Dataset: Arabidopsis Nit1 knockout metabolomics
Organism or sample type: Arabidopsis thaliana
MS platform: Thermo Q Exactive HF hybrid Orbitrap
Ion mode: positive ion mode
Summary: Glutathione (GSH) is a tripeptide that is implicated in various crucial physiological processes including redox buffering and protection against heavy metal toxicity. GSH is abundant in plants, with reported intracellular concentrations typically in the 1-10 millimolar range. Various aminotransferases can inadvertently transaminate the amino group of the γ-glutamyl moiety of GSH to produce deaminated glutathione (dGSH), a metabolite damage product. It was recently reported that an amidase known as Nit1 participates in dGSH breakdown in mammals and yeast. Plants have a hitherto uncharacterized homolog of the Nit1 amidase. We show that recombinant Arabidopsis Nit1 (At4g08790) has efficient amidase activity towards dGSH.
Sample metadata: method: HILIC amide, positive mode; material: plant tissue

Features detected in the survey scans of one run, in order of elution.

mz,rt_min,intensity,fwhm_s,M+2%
123.0805,2.56,7.9e5,7,-
383.1453,2.56,7.8e5,10,-
167.1068,2.56,6.5e5,7,-
147.0476,2.57,3.7e6,2,-
128.1434,2.57,2.8e6,1,-
165.1275,2.57,1.6e6,5,-
189.1275,2.57,1.3e6,5,-
183.1381,2.57,1.1e6,5,-
147.1169,2.57,7.7e5,7,-
355.1754,2.57,6.3e5,7,-
149.0963,2.57,6.2e5,5,-
214.1018,2.58,6.0e5,19,-
77.0389,2.58,5.9e5,6,-
405.2318,2.59,2.6e6,6,-
192.0657,2.59,2.5e6,5,-
387.2017,2.59,2.0e6,7,-
321.1085,2.59,9.4e5,5,-
100.8778,2.59,8.0e5,4,-
103.3996,2.59,7.7e5,4,-
179.1432,2.59,5.5e5,6,-
417.1330,2.59,4.1e6,7,-
74.0965,2.59,1.4e6,24,-
221.1174,2.59,9.3e5,7,-
372.2008,2.59,8.7e5,8,-
226.1521,2.59,8.4e5,6,-
234.1339,2.59,7.7e5,5,-
100.8794,2.59,6.2e5,3,-
101.8435,2.59,5.9e5,2,-
102.4131,2.59,5.6e5,2,-
548.4677,2.60,6.0e5,2,-
146.1177,2.61,4.7e6,3,-
130.0652,2.61,2.9e6,3,-
189.0579,2.61,6.7e5,48,-
86.0965,2.61,5.6e5,3,-
237.1124,2.62,3.9e6,4,-
375.3300,2.62,3.8e6,2,-
209.1538,2.62,2.1e6,5,-
146.0602,2.62,1.3e6,5,-
92.0370,2.62,1.3e6,4,-
352.0852,2.62,5.9e5,5,-
88.0758,2.62,3.6e6,7,-
371.2067,2.62,2.1e6,4,-
359.1704,2.62,1.7e6,5,-
350.2178,2.62,1.6e6,6,-
336.1080,2.62,1.6e6,5,-
196.0641,2.62,1.5e6,60,-
387.1217,2.62,1.3e6,5,-
133.1012,2.62,1.3e6,4,-
197.1174,2.62,1.2e6,8,-
318.0977,2.62,8.3e5,5,-
310.1321,2.62,7.3e5,6,-
399.1517,2.62,7.1e5,3,-
342.2127,2.62,6.9e5,4,-
125.1075,2.62,6.6e5,3,-
197.0672,2.62,6.0e5,5,-
90.0551,2.62,5.5e5,18,-
188.0919,2.62,5.4e5,5,-
252.1093,2.63,9.7e5,5,-
210.1147,2.64,8.1e5,3,-
319.1502,2.66,5.5e5,5,-
288.1445,2.66,2.7e6,6,-
170.0813,2.67,1.3e6,5,-
214.0803,2.68,7.6e5,11,-
214.1019,2.68,6.5e5,3,-
77.0390,2.68,5.6e5,5,-
176.1469,2.69,5.4e5,2,-
247.1080,2.70,5.2e6,11,-
207.0767,2.70,3.3e6,5,-
254.1601,2.70,3.1e6,7,-
132.1020,2.70,1.9e6,2,-
83.0605,2.70,1.5e6,8,-
103.0577,2.70,1.3e6,7,-
205.1226,2.70,8.7e5,7,-
118.0652,2.70,2.0e6,2,-
322.0772,2.70,1.4e6,17,-
128.0529,2.71,3.3e6,2,-
88.1122,2.71,1.7e6,2,-
181.0860,2.71,5.6e5,5,-
141.0005,2.73,1.7e6,28,-
118.0652,2.73,2.1e6,9,-
260.0625,2.73,1.8e6,13,-
278.1238,2.73,7.9e5,11,-
132.0656,2.73,6.2e5,7,-
200.0589,2.73,6.0e5,4,-
114.0551,2.73,5.8e5,6,-
207.1382,2.74,4.3e6,7,-
352.1507,2.74,3.2e6,4,-
341.1711,2.74,1.1e6,6,-
245.0957,2.74,7.5e5,8,-
137.0599,2.74,7.3e5,9,-
173.0712,2.74,6.7e5,4,-
239.1281,2.74,6.3e5,8,-
80.1342,2.76,2.2e6,3,-
214.1017,2.76,5.8e5,7,-
231.0438,2.77,1.1e6,6,-
89.1155,2.79,1.8e6,2,-
192.0506,2.79,1.6e6,15,-
139.9148,2.79,9.0e5,10,-
178.0898,2.80,4.9e6,12,-
508.1543,2.80,4.3e6,7,-
156.1385,2.80,2.2e6,5,-
387.2018,2.80,2.1e6,7,-
161.0632,2.80,1.5e6,8,-
561.1610,2.80,7.3e5,8,-
270.0975,2.80,5.9e5,8,-
282.1551,2.80,5.4e5,8,-
113.1074,2.80,1.5e6,3,-
145.0795,2.81,1.1e6,3,-
362.1450,2.82,2.0e6,5,-
118.1227,2.83,5.1e6,2,-
88.0758,2.83,3.5e6,8,-
223.1331,2.83,1.9e6,14,-
183.0654,2.83,1.8e6,6,-
280.1031,2.83,1.2e6,9,-
354.0680,2.83,7.0e5,4,-
221.1175,2.83,6.0e5,7,-
385.1862,2.83,5.8e5,6,-
245.0659,2.83,5.4e5,8,-
147.0918,2.83,1.4e6,2,-
111.0918,2.84,2.6e6,7,-
114.1279,2.84,1.3e6,2,-
124.0871,2.84,1.2e6,37,-
478.1436,2.85,4.5e6,7,3
298.1864,2.85,4.0e6,5,-
418.2076,2.85,3.0e6,6,-
401.1382,2.85,2.9e6,4,-
398.1385,2.85,2.5e6,4,-
281.1598,2.85,1.9e6,5,-
119.1068,2.85,1.6e6,4,-
351.1009,2.85,1.2e6,7,-
176.0378,2.85,9.2e5,20,-
219.0590,2.85,8.4e5,5,-
160.0759,2.85,8.0e5,9,-
354.1010,2.85,5.9e5,4,-
384.1117,2.85,5.9e5,5,-
97.0762,2.87,1.7e6,5,-
214.1011,2.87,6.2e5,14,-
214.0776,2.88,7.6e5,15,-
236.0740,2.88,6.4e5,9,-
217.0889,2.88,5.8e5,5,-
77.0390,2.89,6.1e5,4,-
88.0758,2.90,3.4e6,5,-
189.0482,2.90,2.7e6,7,-
142.0976,2.90,1.3e6,2,-
192.0655,2.90,5.7e5,5,-
388.2023,2.90,6.0e5,11,-
181.0859,2.91,5.9e5,10,-
243.0864,2.93,5.4e5,8,-
219.1128,2.94,1.6e6,3,-
202.0862,2.94,5.5e5,3,-
386.1211,2.94,4.9e6,8,-
364.0878,2.94,4.3e6,9,-
225.0656,2.94,4.1e6,8,-
376.1969,2.94,2.9e6,7,-
426.0883,2.94,2.5e6,7,-
118.0652,2.94,2.4e6,9,-
207.0565,2.94,2.3e6,7,-
795.2323,2.94,1.9e6,8,-
347.0613,2.94,1.7e6,8,-
192.0420,2.94,1.5e6,4,-
225.0137,2.94,9.8e5,7,-
790.2771,2.94,8.4e5,5,-
137.0599,2.94,7.8e5,2,-
225.1349,2.94,6.6e5,7,-
225.0964,2.94,6.5e5,10,-
310.1499,2.94,5.8e5,5,-
88.0758,2.95,3.6e6,15,-
225.0590,2.95,1.7e6,7,-
366.2125,2.95,1.1e6,7,-
176.0426,2.95,9.9e5,6,-
190.1076,2.95,9.2e5,4,-
207.0506,2.95,9.0e5,7,-
225.1398,2.95,8.2e5,1,-
427.0827,2.95,8.2e5,7,-
304.2125,2.96,7.8e5,3,-
453.1550,2.97,6.0e5,5,-
180.0869,2.98,1.8e6,6,-
97.0285,2.98,1.1e6,6,-
265.1075,2.98,8.8e5,4,-
242.1028,2.98,8.8e5,6,-
194.1176,2.98,7.7e5,2,-
205.0863,2.98,7.1e5,7,-
127.0391,2.98,6.7e5,2,-
210.0527,2.98,6.5e5,5,-
144.9823,2.99,5.1e6,54,-
147.0442,2.99,4.9e6,7,-
598.2501,2.99,3.3e6,4,-
119.0493,2.99,3.0e6,7,-
91.0543,2.99,2.5e6,8,-
568.2396,2.99,2.1e6,6,-
175.0756,2.99,1.8e6,8,-
380.1041,2.99,1.8e6,6,-
274.0922,2.99,1.7e6,5,-
341.1388,2.99,1.4e6,5,-
92.0370,2.99,1.2e6,3,-
235.0967,2.99,1.0e6,7,-
101.0367,2.99,9.7e5,7,-
179.0704,2.99,8.2e5,8,-
224.0681,2.99,7.9e5,2,-
193.0497,2.99,7.2e5,4,-
266.1029,2.99,7.0e5,2,-
85.0285,2.99,7.0e5,7,-
101.0389,2.99,6.9e5,6,-
187.0758,2.99,5.6e5,5,-
189.0397,2.99,5.4e5,3,-
77.0389,2.99,5.5e5,4,-
289.0557,3.01,1.2e6,4,-
209.1541,3.01,6.9e5,7,-
381.1104,3.01,6.3e5,4,-
373.1431,3.01,6.0e5,4,-
400.1066,3.02,3.2e6,4,-
124.0871,3.02,1.8e6,10,-
417.1331,3.02,1.4e6,4,-
137.0599,3.02,1.1e6,6,-
197.1172,3.02,6.4e5,7,-
143.0817,3.02,6.1e5,5,-
338.1814,3.02,5.9e5,5,-
569.2428,3.02,5.9e5,7,-
370.0958,3.06,3.8e6,3,5
343.0885,3.06,3.2e6,7,-
118.0652,3.06,2.3e6,10,-
124.0870,3.06,2.1e6,10,-
130.0652,3.06,1.8e6,3,10
195.0654,3.06,1.4e6,3,14
141.0408,3.06,1.4e6,7,-
204.1134,3.06,1.2e6,2,-
296.1706,3.06,7.8e5,8,-
225.0888,3.06,7.5e5,2,-
223.1333,3.06,7.3e5,7,-
336.1081,3.06,6.2e5,2,-
147.1170,3.06,5.8e5,3,-
121.1013,3.06,5.7e5,2,-
225.1485,3.07,5.0e6,3,-
95.0856,3.07,4.1e6,3,-
135.1169,3.07,3.3e6,3,-
149.0962,3.07,3.0e6,3,-
343.1325,3.07,2.7e6,3,-
163.1118,3.07,2.6e6,3,-
129.1023,3.07,2.6e6,3,-
189.1275,3.07,2.5e6,3,-
161.1325,3.07,2.4e6,3,-
350.0935,3.07,1.5e6,3,-
123.0805,3.07,1.4e6,3,-
119.0857,3.07,1.2e6,3,-
432.2595,3.07,1.2e6,3,-
425.1575,3.07,1.1e6,3,-
113.0598,3.07,1.1e6,3,-
179.1432,3.07,9.8e5,3,-
563.2242,3.07,9.3e5,2,-
192.0694,3.07,8.2e5,3,-
165.1275,3.07,7.1e5,3,-
177.0548,3.07,6.5e5,2,-
151.0755,3.07,6.2e5,3,-
145.0524,3.07,5.7e5,2,-
107.0855,3.07,5.4e5,3,-
118.1227,3.08,2.2e6,2,-
359.1309,3.08,1.2e6,4,-
163.0867,3.08,8.0e5,2,-
103.8150,3.10,3.8e6,2,-
104.3993,3.10,3.6e6,3,-
112.1572,3.10,1.2e6,3,-
102.8211,3.10,2.5e6,4,-
105.4164,3.11,2.6e6,2,-
416.4330,3.12,3.3e6,3,-
103.8162,3.12,1.9e6,2,-
236.0742,3.14,6.2e5,5,-
74.0965,3.14,1.0e6,5,-
95.0856,3.15,2.3e6,5,-
344.0998,3.15,9.1e5,4,-
350.0934,3.16,1.9e6,5,-
351.1012,3.16,1.6e6,5,-
102.1027,3.16,1.4e6,2,-
368.1277,3.16,7.7e5,5,-
97.0762,3.16,6.6e5,2,-
133.0795,3.16,5.8e5,2,-
224.0769,3.17,8.1e5,13,-
120.0843,3.18,1.4e6,2,-
165.0734,3.18,5.4e5,2,-
175.0603,3.19,4.3e6,4,-
88.0758,3.19,3.6e6,5,-
86.0965,3.19,3.1e6,2,-
118.0652,3.19,2.1e6,6,-
210.0973,3.19,1.2e6,4,-
242.0872,3.19,1.1e6,23,-
222.0432,3.19,1.0e6,10,-
373.1286,3.19,9.0e5,6,-
406.2444,3.19,6.2e5,7,-
176.0378,3.20,1.0e6,21,-
189.0580,3.20,5.9e5,13,-
133.0761,3.20,2.0e6,4,-
241.1436,3.20,1.5e6,6,-
223.1332,3.20,1.3e6,8,-
92.0370,3.20,1.2e6,14,-
116.0707,3.20,9.7e5,39,-
192.0504,3.20,8.8e5,30,-
148.0471,3.20,6.2e5,8,-
99.0806,3.20,6.1e5,7,-
268.2637,3.21,3.8e6,2,-
83.0605,3.23,1.3e6,8,-
208.1367,3.23,1.3e6,3,-
166.0699,3.23,4.0e6,7,-
165.1275,3.23,8.1e5,11,-
222.1274,3.23,7.2e5,8,-
164.0664,3.23,6.4e5,5,-
120.0560,3.23,6.1e5,7,-
165.0737,3.23,5.9e5,5,-
219.1243,3.24,8.0e5,3,-
100.1122,3.27,4.4e6,2,-
88.0758,3.27,3.5e6,3,-
133.0318,3.27,2.3e6,2,-
196.0972,3.27,1.5e6,3,-
193.0863,3.27,5.9e5,7,-
174.1028,3.27,1.5e6,3,-
418.2075,3.27,1.4e6,9,-
366.2125,3.27,8.9e5,9,-
163.0755,3.27,5.9e5,6,-
83.0605,3.28,1.9e6,2,-
268.2639,3.28,5.6e5,2,-
151.0425,3.29,2.7e6,5,-
286.2744,3.29,1.9e6,3,-
90.0551,3.29,6.4e5,14,-
69.0449,3.30,4.3e6,2,-
370.1218,3.30,1.0e6,8,-
225.0883,3.30,8.9e5,7,-
282.1550,3.33,3.3e6,10,-
202.1075,3.33,2.3e6,6,-
184.0972,3.33,8.5e5,6,-
221.1161,3.33,7.0e5,5,-
214.1019,3.33,7.0e5,10,-
103.0755,3.35,1.3e6,9,-
242.1026,3.35,5.4e5,6,-
175.0392,3.35,4.4e6,7,-
347.0612,3.35,2.5e6,7,-
91.0543,3.35,1.7e6,11,-
133.0319,3.37,5.1e6,8,-
88.0758,3.37,3.6e6,3,-
86.0601,3.37,3.3e6,5,-
386.1211,3.38,3.9e6,8,-
432.1868,3.38,3.8e6,8,-
409.1109,3.38,3.0e6,7,-
193.0496,3.38,8.5e5,7,-
192.0420,3.38,8.1e5,6,-
224.0680,3.38,5.9e5,7,-
119.0493,3.38,1.4e6,7,-
795.2322,3.38,1.0e6,6,-
184.1445,3.38,6.6e5,11,-
128.0819,3.39,2.9e6,2,-
180.0869,3.39,8.2e5,8,-
139.0755,3.39,6.6e5,6,-
97.0286,3.39,5.9e5,6,-
118.0652,3.40,2.3e6,12,-
289.0557,3.40,1.1e6,23,-
174.0762,3.40,1.1e6,10,-
95.0856,3.40,2.7e6,10,-
149.0962,3.40,1.9e6,9,-
163.1118,3.40,1.7e6,8,-
161.1326,3.40,1.6e6,8,-
148.0606,3.40,1.4e6,7,-
209.1539,3.40,9.6e5,27,-
355.1027,3.40,6.8e5,10,-
388.2052,3.41,1.3e6,9,-
425.1575,3.41,1.3e6,9,-
179.1433,3.41,7.2e5,9,-
164.0919,3.41,5.4e5,6,-
104.0707,3.44,2.6e6,3,-
445.2549,3.46,1.8e6,9,-
359.1309,3.46,1.3e6,7,10
432.2594,3.46,1.1e6,9,-
508.1543,3.46,8.7e5,7,-
508.2181,3.46,8.4e5,9,-
305.1498,3.46,6.2e5,14,-
156.1133,3.46,2.1e6,6,-
189.1137,3.46,1.4e6,4,-
782.5692,3.49,4.7e6,18,23
358.1513,3.49,5.6e5,8,-
138.0551,3.49,4.4e6,2,-
88.0758,3.49,3.5e6,7,-
106.0500,3.49,6.7e5,38,-
344.1343,3.49,5.8e5,7,-
225.1485,3.50,4.5e6,14,-
189.1275,3.50,2.7e6,11,-
268.1394,3.50,1.5e6,13,-
321.1448,3.50,8.1e5,13,-
380.1041,3.50,6.2e5,6,-
123.1169,3.50,5.7e5,9,-
195.0654,3.50,5.4e5,8,-
156.1133,3.53,3.7e6,4,-
84.0445,3.53,1.6e6,28,-
241.1436,3.53,1.1e6,10,-
478.1438,3.53,8.8e5,7,-
568.2394,3.53,5.8e5,8,-
175.0755,3.55,8.3e5,8,-
103.0755,3.55,6.5e5,10,-
538.2289,3.56,4.7e6,7,-
282.1550,3.56,2.3e6,9,-
118.0652,3.56,2.1e6,2,-
378.1762,3.56,1.3e6,8,-
120.0445,3.56,1.0e6,7,-
598.2501,3.56,9.6e5,7,10
214.1021,3.57,6.0e5,2,-
